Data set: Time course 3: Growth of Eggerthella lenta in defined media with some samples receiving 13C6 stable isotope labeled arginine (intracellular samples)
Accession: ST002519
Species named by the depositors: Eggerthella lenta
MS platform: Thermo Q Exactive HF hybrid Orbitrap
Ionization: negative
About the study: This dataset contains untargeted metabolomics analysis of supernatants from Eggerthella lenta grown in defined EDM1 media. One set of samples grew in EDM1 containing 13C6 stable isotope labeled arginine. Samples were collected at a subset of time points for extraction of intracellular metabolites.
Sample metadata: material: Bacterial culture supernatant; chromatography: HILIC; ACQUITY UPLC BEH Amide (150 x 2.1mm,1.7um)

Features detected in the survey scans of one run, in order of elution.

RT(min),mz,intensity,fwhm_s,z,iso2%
9.39,330.8797,2.1e4,6,-,-
9.39,96.7015,1.8e4,3,-,-
9.39,350.0165,1.5e4,4,-,-
9.39,175.0724,1.5e4,3,-,-
9.40,467.0356,2.1e5,2,-,-
9.40,88.9881,2.1e4,6,-,-
9.41,253.9876,7.1e4,9,-,-
9.41,209.9976,3.9e4,9,-,-
9.42,155.0596,2.0e5,5,-,-
9.42,110.0724,6.7e4,4,-,-
9.42,136.0332,4.3e4,18,-,-
9.42,118.9266,2.5e4,8,-,-
9.42,117.9191,2.5e4,8,-,-
9.42,128.0619,1.6e4,39,-,-
9.44,111.0200,2.0e5,92,-,-
9.44,241.0920,1.4e5,5,-,-
9.44,93.0458,1.0e5,5,-,-
9.44,328.1743,9.5e4,3,-,-
9.44,695.4402,7.2e4,3,1,-
9.44,137.0357,5.9e4,5,-,-
9.44,179.1246,5.4e4,3,-,-
9.44,236.1001,4.2e4,4,-,-
9.44,502.2860,3.7e4,3,-,-
9.44,319.0348,3.4e4,5,-,-
9.44,212.0178,2.3e4,21,-,-
9.44,741.4449,2.2e4,3,-,-
9.44,137.0244,2.1e4,47,-,-
9.44,68.0142,1.9e4,47,-,-
9.44,86.8047,1.9e4,3,-,-
9.44,118.4219,1.9e4,5,-,-
9.44,126.0309,1.8e4,5,-,-
9.44,106.0410,1.6e4,12,-,-
9.45,132.0666,1.9e5,4,-,-
9.45,130.0509,1.9e5,17,-,-
9.45,172.4652,8.7e4,3,-,-
9.45,173.7473,8.5e4,3,-,-
9.45,134.0473,6.4e4,39,-,-
9.45,209.0813,4.6e4,4,-,-
9.45,132.0797,4.3e4,3,-,-
9.45,71.0138,2.9e4,5,-,-
